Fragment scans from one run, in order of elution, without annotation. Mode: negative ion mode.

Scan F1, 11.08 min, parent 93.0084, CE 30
65.9973:100 93.0084:79 65.0133:36

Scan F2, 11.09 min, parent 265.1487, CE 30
265.1489:100 96.9591:91

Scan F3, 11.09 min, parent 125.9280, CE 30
125.9281:100 96.9590:2 107.0035:1 89.9894:1

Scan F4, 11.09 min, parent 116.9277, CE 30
116.9277:100 66.0086:37 99.9249:26 90.0088:9 100.9248:3

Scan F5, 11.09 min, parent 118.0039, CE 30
66.0086:100 118.0041:20 100.9250:4

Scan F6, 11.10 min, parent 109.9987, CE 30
109.9987:100 99.9249:4 65.9972:3 89.6931:2 60.5062:2 65.3591:2

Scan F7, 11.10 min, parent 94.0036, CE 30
94.0038:100 66.0085:18 79.9562:13 80.3419:8 81.5555:8 59.1057:7

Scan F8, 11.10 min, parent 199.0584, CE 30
61.9872:100

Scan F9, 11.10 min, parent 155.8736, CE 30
57.9745:100 155.8737:81 85.0032:24 80.9642:14 77.0055:6 93.0005:4

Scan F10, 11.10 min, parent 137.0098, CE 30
137.0093:100 65.9973:63 99.9246:56 109.9986:55 109.0032:51 65.0132:36 66.0086:32 77.9642:28 108.0208:27

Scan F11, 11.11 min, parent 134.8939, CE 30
134.8940:100 99.9246:4 65.0133:1 93.0197:1 87.0681:1 63.9136:1

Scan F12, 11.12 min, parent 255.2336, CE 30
255.2340:100 165.1012:4 201.1293:4 111.9883:3 115.8990:3

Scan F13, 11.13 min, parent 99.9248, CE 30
99.9249:100 87.6831:2 86.6848:1 64.3365:1 64.2538:1 51.5677:1 56.0881:1

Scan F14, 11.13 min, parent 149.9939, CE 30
108.0196:100 65.0132:56 106.0041:41 65.9973:36 83.0241:31

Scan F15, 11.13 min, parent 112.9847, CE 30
68.9946:100 112.9845:3

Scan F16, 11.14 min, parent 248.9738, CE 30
248.9739:100 165.0944:11 165.0693:6 82.0643:4 57.9665:3

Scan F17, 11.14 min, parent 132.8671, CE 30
132.8672:100 115.9197:18 68.9946:18 112.9845:5 65.9972:4 90.0087:3 106.0035:2 52.9612:2

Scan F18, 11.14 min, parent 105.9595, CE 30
105.9595:100 65.0132:8 61.9871:1

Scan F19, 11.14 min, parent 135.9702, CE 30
135.9704:100 65.0135:26 66.0085:24 80.9638:23 93.0198:17 65.9973:7 99.9250:5 87.9992:4 109.9985:4 109.0030:3 70.9927:3 105.9593:3

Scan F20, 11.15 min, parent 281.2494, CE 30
281.2496:100 61.9872:2 267.1089:1 69.9442:1 59.9177:1 66.0348:1

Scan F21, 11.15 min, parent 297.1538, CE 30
112.9846:100 297.1547:66 68.9945:58 183.0120:12 165.0960:9

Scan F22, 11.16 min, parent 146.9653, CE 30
61.9872:100

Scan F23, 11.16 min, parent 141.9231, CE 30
99.9249:100 109.9332:12 100.9250:5 141.9237:4

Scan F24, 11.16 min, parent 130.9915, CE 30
61.9872:100

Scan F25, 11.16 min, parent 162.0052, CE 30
115.9199:100 118.0151:51 66.0086:32 61.9872:17 116.9203:8 118.9918:7

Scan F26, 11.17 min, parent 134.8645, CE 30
134.8650:100 99.9249:31 65.0132:9

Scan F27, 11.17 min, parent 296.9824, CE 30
112.9848:100 68.9946:45 165.1003:11 183.0117:10 146.8686:7 60.0488:5 60.9052:5

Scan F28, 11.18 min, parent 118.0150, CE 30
66.0086:100 118.0151:76

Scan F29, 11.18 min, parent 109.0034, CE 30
81.9922:100 109.0033:94 99.9251:88 78.8915:65 62.0438:55

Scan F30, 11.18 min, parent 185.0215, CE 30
90.0087:100 185.0217:20 66.0084:4 158.0472:4 165.0901:3

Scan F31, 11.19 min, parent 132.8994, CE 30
132.8995:100 68.9945:39 115.9200:37 90.0087:11 106.0033:7 105.0200:6 112.9849:6 115.0029:5

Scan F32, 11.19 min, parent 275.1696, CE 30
79.9563:100 275.1704:50 80.9641:6 165.0919:3 62.0630:3

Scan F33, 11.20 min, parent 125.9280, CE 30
125.9281:100 122.0392:1 92.0535:1

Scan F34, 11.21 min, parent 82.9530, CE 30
82.9531:100 66.9580:7

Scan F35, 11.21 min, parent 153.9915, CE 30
87.9993:100 153.9914:60 127.0255:47 85.0032:34 96.9592:4

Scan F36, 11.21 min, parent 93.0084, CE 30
65.9974:100 93.0084:64 65.0132:26

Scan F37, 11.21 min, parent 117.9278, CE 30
66.0086:100 117.9279:8

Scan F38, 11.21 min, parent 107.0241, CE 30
65.0133:100 107.0244:47 65.9974:4 78.9245:4

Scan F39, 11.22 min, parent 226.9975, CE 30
226.9971:100 165.0913:11 88.0027:8 60.9881:6 50.9008:6

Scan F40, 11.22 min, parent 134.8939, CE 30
134.8940:100 99.9250:4 80.9637:1 65.0132:1 78.9865:1 93.0197:1 60.9104:1 66.0083:1

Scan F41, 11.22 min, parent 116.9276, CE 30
116.9278:100 66.0086:46 99.9249:25 90.0088:9 100.9249:3

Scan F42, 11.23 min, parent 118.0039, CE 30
66.0086:100 118.0040:20

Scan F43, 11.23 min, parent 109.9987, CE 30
109.9987:100 99.9250:2 65.9973:1 66.5585:1 59.2672:1 62.1028:1

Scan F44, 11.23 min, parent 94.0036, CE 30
94.0037:100 66.0085:32 79.9564:13 65.9973:10 59.9772:7 62.9070:6

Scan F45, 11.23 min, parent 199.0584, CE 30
61.9872:100 118.0045:7 57.9745:3 136.8619:3

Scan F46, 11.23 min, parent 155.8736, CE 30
57.9745:100 155.8737:80 80.9641:30 85.0033:26 77.0056:15 96.9590:5 79.9563:5 113.9257:5

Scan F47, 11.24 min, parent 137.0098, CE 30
109.9985:100 137.0094:95 99.9248:60 109.0033:59 66.0084:55 65.9972:54 77.9642:45 79.9562:37 80.9637:24 98.0180:22 112.1357:21 96.9584:20

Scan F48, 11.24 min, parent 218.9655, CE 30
112.9847:100 165.0960:25 133.2753:16 189.6714:16 208.4604:15 128.5427:15 120.8225:15 102.0569:13 73.5475:13 76.1739:12 76.3824:12 78.7905:12 56.1866:11

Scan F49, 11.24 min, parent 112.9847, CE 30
68.9946:100 112.9850:3

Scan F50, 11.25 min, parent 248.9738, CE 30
248.9742:100 166.2731:6 154.7570:5 88.3092:4 78.4495:4 51.2180:4

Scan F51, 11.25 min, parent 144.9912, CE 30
80.9946:100 115.9198:32 94.0036:16 144.9917:15 66.0086:15 65.9972:9 62.9876:6 79.9565:6 118.0153:5 80.9641:4 132.0067:4 68.8805:3

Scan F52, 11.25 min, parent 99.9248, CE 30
99.9249:100 96.7485:1 85.6139:1 82.4895:1

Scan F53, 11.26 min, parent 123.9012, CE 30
123.9014:100 96.9592:51 96.0193:21 65.9973:17 79.9561:15 94.9799:14

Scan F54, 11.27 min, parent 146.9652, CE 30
61.9872:100

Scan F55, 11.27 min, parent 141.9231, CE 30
99.9248:100 109.9330:14 100.9248:7 141.9235:5

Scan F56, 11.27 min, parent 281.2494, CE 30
281.2494:100 61.9869:3 253.3194:3 227.9974:3 165.0893:2 165.1397:2 150.0858:2 93.0412:2 69.0781:2

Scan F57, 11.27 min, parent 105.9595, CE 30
105.9596:100 65.0133:5

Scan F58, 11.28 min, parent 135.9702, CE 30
135.9704:100 65.0134:20 66.0086:15 80.9640:13 93.0196:11 87.9994:5 65.9971:4 109.0034:3 99.9244:2 57.0825:2

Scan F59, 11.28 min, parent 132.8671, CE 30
132.8671:100 68.9946:22 115.9197:18 90.0086:10 112.9849:6 65.9972:5 106.0034:4 63.9911:3 115.0031:3 97.9298:3

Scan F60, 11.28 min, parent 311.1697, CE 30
311.1697:100 183.0126:14 165.0921:13 247.1560:8 60.0181:6

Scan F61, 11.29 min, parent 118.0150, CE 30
66.0086:100 118.0152:68

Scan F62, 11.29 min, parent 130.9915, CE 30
61.9872:100

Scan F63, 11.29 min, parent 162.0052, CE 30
115.9199:100 118.0152:68 66.0086:46 61.9872:16 118.9917:9 116.9204:7

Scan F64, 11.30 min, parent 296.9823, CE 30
112.9849:100 68.9946:61 165.0887:9 183.0131:8 271.1837:7 165.1409:6 234.9028:6 177.8398:6 70.0337:5 172.1447:5 243.2588:5 216.0569:5 61.9782:5 56.9445:4

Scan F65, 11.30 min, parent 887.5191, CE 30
230.1405:100 165.0853:63 660.3806:38 478.4422:29 165.1137:25 190.9394:23 87.0867:22 158.1788:22 75.0462:20 78.9652:19

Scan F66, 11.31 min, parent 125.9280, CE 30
125.9281:100 116.9645:1 96.9592:1 54.0172:1 69.0172:1

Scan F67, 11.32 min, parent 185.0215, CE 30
90.0088:100 185.0221:21 165.0808:5 66.0086:3

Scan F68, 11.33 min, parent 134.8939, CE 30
134.8939:100 99.9248:3 65.0132:1 80.9641:1 90.0081:1

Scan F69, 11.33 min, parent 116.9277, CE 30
116.9277:100 66.0086:56 99.9248:24 90.0088:10

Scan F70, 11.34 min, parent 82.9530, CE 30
82.9530:100 66.9581:7

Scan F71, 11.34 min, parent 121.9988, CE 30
61.9872:100 96.0192:81 121.9988:20 94.9800:14 65.9244:10

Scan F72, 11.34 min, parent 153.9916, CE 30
87.9994:100 153.9916:62 127.0256:29 85.0032:21 96.9589:3

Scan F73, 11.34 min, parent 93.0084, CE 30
65.9973:100 93.0084:78 65.0133:40

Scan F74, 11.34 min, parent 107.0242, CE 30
65.0134:100 107.0241:30 88.0751:4

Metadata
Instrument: Thermo Q Exactive Orbitrap
Sample: run type: pooled QC; method: negative mode, reversed phase; material: Cultured cells; chromatography: Reversed phase; Acquity UPLC HSS T3 (150 x 2.1mm,1.8um)
Data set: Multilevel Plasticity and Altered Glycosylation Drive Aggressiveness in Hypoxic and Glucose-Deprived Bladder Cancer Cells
